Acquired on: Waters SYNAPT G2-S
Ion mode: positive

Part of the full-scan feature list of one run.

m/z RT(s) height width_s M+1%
760.219 897 5.7e2 3 -
816.377 897 5.3e2 13 -
630.264 897 8.9e2 14 -
589.200 897 5.4e2 11 -
206.991 898 8.1e2 44 -
272.091 898 5.4e2 3 -
698.303 898 5.2e2 4 -
240.228 898 8.3e2 6 -
439.211 898 6.5e2 6 -
730.270 898 1.0e3 2 42
833.215 898 9.5e2 3 -
329.105 898 8.2e2 6 -
785.337 898 6.4e2 9 -
241.268 898 6.2e2 4 -
418.147 898 5.4e2 4 -
856.370 898 5.2e2 5 -
545.218 898 6.2e2 6 -
304.079 898 6.0e2 15 -
409.176 900 8.7e2 8 -
462.195 900 8.3e2 3 -
647.292 900 6.0e2 4 -
721.492 900 5.5e2 18 -
163.039 900 5.4e2 27 -
486.183 900 7.7e2 11 -
170.975 900 6.4e2 31 -
434.191 900 5.1e2 16 -
687.285 900 5.1e2 11 -
714.296 900 1.1e3 10 36
349.323 900 7.7e2 34 -
462.180 900 7.3e2 12 -
551.244 900 7.3e2 13 -
374.333 902 6.0e2 10 -
444.171 903 7.3e2 6 -
612.169 904 7.5e2 6 -
622.285 904 5.5e2 4 -
400.140 904 5.0e2 10 -
533.233 904 8.1e2 8 -
416.147 905 8.3e2 6 -
200.088 906 6.2e2 5 -
612.175 908 9.6e2 8 -
573.229 908 5.7e2 14 -
471.177 908 5.3e2 8 -
674.298 909 5.7e2 4 -
364.134 909 7.8e2 3 -
785.329 909 5.0e2 7 -
505.222 910 6.9e2 21 -
361.134 910 6.0e2 6 -
688.185 910 6.0e2 10 -
447.130 910 5.6e2 6 -
309.003 910 5.2e2 7 -
375.090 910 1.0e3 8 -
612.168 910 8.8e2 4 -
409.173 910 7.5e2 11 -
471.170 910 6.5e2 9 -
180.995 910 5.4e2 5 -
320.108 911 5.9e2 5 -
714.290 911 8.7e2 7 -
268.295 912 6.2e2 6 -
374.335 912 5.2e2 29 -
982.251 912 1.0e3 7 -
319.125 912 8.6e2 6 -
670.261 912 6.3e2 12 -
275.100 912 5.0e2 13 -
158.948 912 6.1e2 10 -
557.218 913 5.3e2 3 -
349.321 913 5.3e2 18 -
345.081 913 5.5e2 9 -
452.195 913 5.2e2 10 -
745.343 913 5.0e2 6 35
111.090 918 5.8e2 9 -
525.885 918 8.7e2 5 -
364.136 918 6.4e2 15 -
352.207 918 5.6e2 13 -
304.080 918 5.2e2 20 -
409.173 918 7.4e2 6 -
488.499 918 5.1e2 9 -
546.906 919 1.0e3 4 -
542.911 919 9.8e2 6 47
461.194 919 9.1e2 4 -
329.099 919 8.5e2 10 -
911.243 919 7.7e2 4 -
688.195 919 7.4e2 3 -
395.184 919 7.2e2 4 -
285.329 919 5.1e2 30 -
527.886 920 6.8e2 4 -
395.187 920 1.0e3 8 -
532.232 920 7.9e2 17 -
1054.285 921 7.2e2 6 -
329.100 922 6.9e2 12 -
480.210 922 5.1e2 20 -
1057.287 923 5.8e2 11 -
488.195 924 9.2e2 24 -
422.185 924 6.8e2 10 -
324.148 931 6.3e2 11 -
1128.306 931 7.3e2 10 -
432.167 931 5.6e2 10 -
912.232 932 8.4e2 18 -
911.249 933 1.0e3 10 -
948.268 933 9.3e2 6 -
542.553 933 8.3e2 28 -
1022.284 933 7.0e2 23 -
356.107 933 5.3e2 10 -
986.262 934 5.9e2 10 -
752.219 935 9.7e2 29 27
395.187 935 7.7e2 9 -
947.267 935 6.4e2 19 -
329.096 935 5.1e2 5 -
506.204 935 4.9e2 31 -
461.196 937 9.5e2 9 34
949.259 937 5.7e2 16 -
613.165 942 5.3e2 9 -
415.028 946 7.2e2 21 -
408.169 946 9.3e2 10 -
282.046 946 5.2e2 6 -
275.093 946 5.1e2 4 -
1023.281 948 5.5e2 12 -
183.191 948 5.3e2 31 -
1021.282 948 5.1e2 32 -
417.154 949 4.9e2 15 -
351.148 955 6.5e2 9 -
1095.298 955 6.5e2 15 72
768.691 957 5.4e2 17 -
516.232 957 5.3e2 10 -
752.208 958 5.7e2 14 -
874.765 960 5.7e2 12 -
1061.267 960 5.4e2 27 -
688.186 962 9.9e2 24 -
395.186 962 6.3e2 21 -
435.172 962 5.2e2 28 -
796.727 962 6.1e2 8 -
430.079 962 5.2e2 37 -
808.723 963 8.1e2 22 46
1171.319 963 5.4e2 14 -
794.710 963 5.3e2 30 -
896.749 964 6.1e2 26 -
596.187 964 4.9e2 60 -
503.098 965 7.0e2 19 -
822.735 965 9.7e2 17 61
341.010 965 9.2e2 61 -
848.760 965 6.6e2 4 -
820.721 965 9.8e2 24 -
872.752 965 6.8e2 14 -
797.723 965 6.2e2 4 -
811.742 965 5.9e2 22 -
768.686 965 5.1e2 9 62
337.136 966 9.1e2 29 -
282.046 966 5.3e2 14 -
357.061 966 5.2e2 46 -
356.063 968 8.3e2 36 -
898.776 970 5.7e2 10 -
782.705 971 7.9e2 19 -
601.503 971 4.9e2 8 -
849.749 973 6.4e2 10 -
504.098 973 5.5e2 21 -
538.153 973 8.7e2 25 -
898.753 973 8.1e2 6 -
1135.290 973 8.0e2 27 -
797.731 973 5.8e2 13 -
537.476 974 6.2e2 17 -
577.509 974 6.0e2 8 -
825.756 974 5.0e2 13 -
551.492 975 9.6e2 28 39
324.147 975 6.7e2 12 -
848.750 976 8.6e2 26 74
985.268 976 6.1e2 14 -
820.726 976 5.9e2 10 -
522.591 976 5.3e2 13 -
523.461 978 6.7e2 30 -
874.766 978 8.4e2 28 70
522.587 978 7.3e2 32 45
876.777 978 6.7e2 6 -
836.749 978 6.1e2 22 -
577.503 978 5.3e2 20 -
810.725 978 4.9e2 9 -
810.737 978 9.3e2 25 -
900.782 978 7.9e2 29 -
549.477 978 7.1e2 7 -
902.794 978 6.7e2 18 -
834.735 978 6.2e2 20 67
417.157 978 5.9e2 8 -
898.765 981 5.8e2 10 53
516.530 982 7.0e2 12 -
752.213 983 6.9e2 9 -
850.768 984 7.9e2 21 -
848.759 984 5.7e2 22 -
752.232 985 6.2e2 18 -
822.737 986 9.8e2 12 -
836.760 986 5.2e2 5 -
838.771 986 5.0e2 14 -
876.784 986 8.9e2 31 -
796.724 986 7.0e2 9 -
552.497 986 5.3e2 5 -
902.796 986 8.2e2 17 66
838.762 986 6.1e2 10 -
753.228 986 5.7e2 8 -
124.085 988 7.0e2 6 -
373.131 988 5.2e2 5 -
852.781 988 5.3e2 32 -
824.751 990 1.1e3 39 -
415.032 990 6.3e2 6 -
